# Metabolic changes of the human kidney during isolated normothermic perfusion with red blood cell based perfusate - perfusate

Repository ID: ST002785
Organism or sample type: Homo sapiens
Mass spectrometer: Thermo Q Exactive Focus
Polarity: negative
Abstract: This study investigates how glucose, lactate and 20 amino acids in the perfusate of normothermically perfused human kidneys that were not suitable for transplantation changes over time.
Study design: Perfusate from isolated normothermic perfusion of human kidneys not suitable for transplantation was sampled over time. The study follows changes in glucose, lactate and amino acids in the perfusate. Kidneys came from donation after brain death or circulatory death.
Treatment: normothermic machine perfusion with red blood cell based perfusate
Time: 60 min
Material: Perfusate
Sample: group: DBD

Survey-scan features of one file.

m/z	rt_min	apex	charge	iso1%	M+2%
700.474	0.32	2.0e5	1	52	-
319.776	0.32	1.7e5	-	-	-
616.553	0.32	1.6e5	-	-	-
334.744	0.32	1.6e5	-	-	-
661.611	0.32	1.5e5	-	-	-
238.835	0.32	1.5e5	-	-	-
381.113	0.32	1.4e5	-	-	-
338.837	0.32	1.4e5	-	-	-
200.850	0.32	1.3e5	-	-	-
243.066	0.32	1.3e5	-	-	-
161.108	0.32	1.3e5	-	-	-
617.553	0.32	1.2e5	-	-	-
149.060	0.32	1.1e5	-	-	-
300.775	0.32	1.1e5	-	-	-
213.851	0.32	1.1e5	-	-	-
300.979	0.32	1.1e5	-	-	-
261.838	0.32	1.1e5	-	-	-
141.923	0.32	1.1e5	-	-	-
259.864	0.32	1.0e5	-	-	-
156.944	0.32	1.0e5	-	-	-
125.900	0.32	1.0e5	-	-	-
312.790	0.32	9.9e4	-	-	-
415.695	0.32	9.8e4	-	-	-
96.986	0.32	9.8e4	-	-	-
697.479	0.32	9.4e4	-	-	-
198.931	0.32	9.4e4	-	-	-
203.904	0.32	9.2e4	-	-	-
258.864	0.32	9.2e4	-	-	-
348.897	0.32	9.0e4	-	-	-
174.015	0.32	8.6e4	-	-	-
618.552	0.32	8.5e4	-	-	-
194.093	0.32	8.3e4	-	-	-
138.910	0.32	8.2e4	-	-	-
264.968	0.32	8.2e4	-	-	-
337.905	0.32	7.5e4	-	-	-
235.120	0.32	7.4e4	-	-	-
261.819	0.32	7.2e4	-	-	-
256.820	0.32	6.9e4	-	-	-
100.926	0.32	6.8e4	-	-	-
597.555	0.32	6.7e4	-	-	-
107.426	0.32	6.5e4	-	-	-
164.071	0.32	6.2e4	-	-	-
197.856	0.32	6.0e4	-	-	-
336.766	0.32	5.9e4	-	-	-
539.610	0.32	5.8e4	-	-	-
187.051	0.32	5.5e4	-	-	-
614.558	0.32	5.5e4	-	-	-
333.131	0.32	5.4e4	-	-	-
201.055	0.32	5.2e4	-	-	-
186.925	0.32	5.2e4	-	-	-
362.743	0.32	5.2e4	-	-	-
297.781	0.32	5.1e4	-	-	-
206.906	0.32	5.0e4	-	-	-
442.700	0.32	5.0e4	-	-	-
255.066	0.32	4.8e4	-	-	-
462.668	0.32	4.6e4	-	-	-
100.933	0.32	4.5e4	-	-	-
359.743	0.32	4.4e4	-	-	-
144.045	0.32	4.2e4	-	-	-
155.071	0.32	4.1e4	-	-	-
211.076	0.32	4.0e4	-	-	-
177.055	0.32	3.8e4	-	-	-
155.046	0.32	3.5e4	-	-	-
209.932	0.32	3.2e4	-	-	-
183.934	0.33	2.8e5	-	-	-
189.139	0.33	1.3e5	-	-	-
81.046	0.33	1.3e5	-	-	-
148.096	0.33	9.9e4	-	-	-
138.890	0.33	8.6e4	-	-	-
538.610	0.33	8.6e4	-	-	-
175.124	0.33	7.9e4	-	-	-
238.815	0.33	7.5e4	-	-	-
412.714	0.33	7.4e4	-	-	-
233.825	0.33	6.0e4	-	-	-
336.742	0.33	5.8e4	-	-	-
207.139	0.33	4.5e4	-	-	-
127.897	0.33	4.4e4	-	-	-
585.853	0.33	4.0e4	-	-	-
287.079	0.33	3.9e4	-	-	-
140.932	0.33	3.9e4	-	-	-
436.691	0.33	3.8e4	-	-	-
134.080	0.33	3.4e4	-	-	-
257.846	0.33	8.2e4	-	-	-
147.946	0.33	6.6e4	-	-	-
112.040	0.33	4.8e4	-	-	-
141.067	0.33	4.6e4	-	-	-
200.911	0.33	4.2e4	-	-	-
125.900	0.34	6.5e4	-	-	-
161.935	0.34	1.4e5	1	18	-
147.004	0.34	3.8e4	-	-	-
142.924	0.35	4.7e4	-	-	-
392.761	0.35	4.5e4	-	-	-
399.948	0.35	3.6e4	-	-	-
420.752	0.35	3.3e4	-	-	-
156.921	0.36	1.3e5	-	-	-
209.129	0.36	5.7e4	-	-	-
417.815	0.36	3.2e4	-	-	-
201.906	0.37	2.4e5	-	-	-
292.836	0.37	1.7e5	1	19	-
157.006	0.37	5.3e4	-	-	-
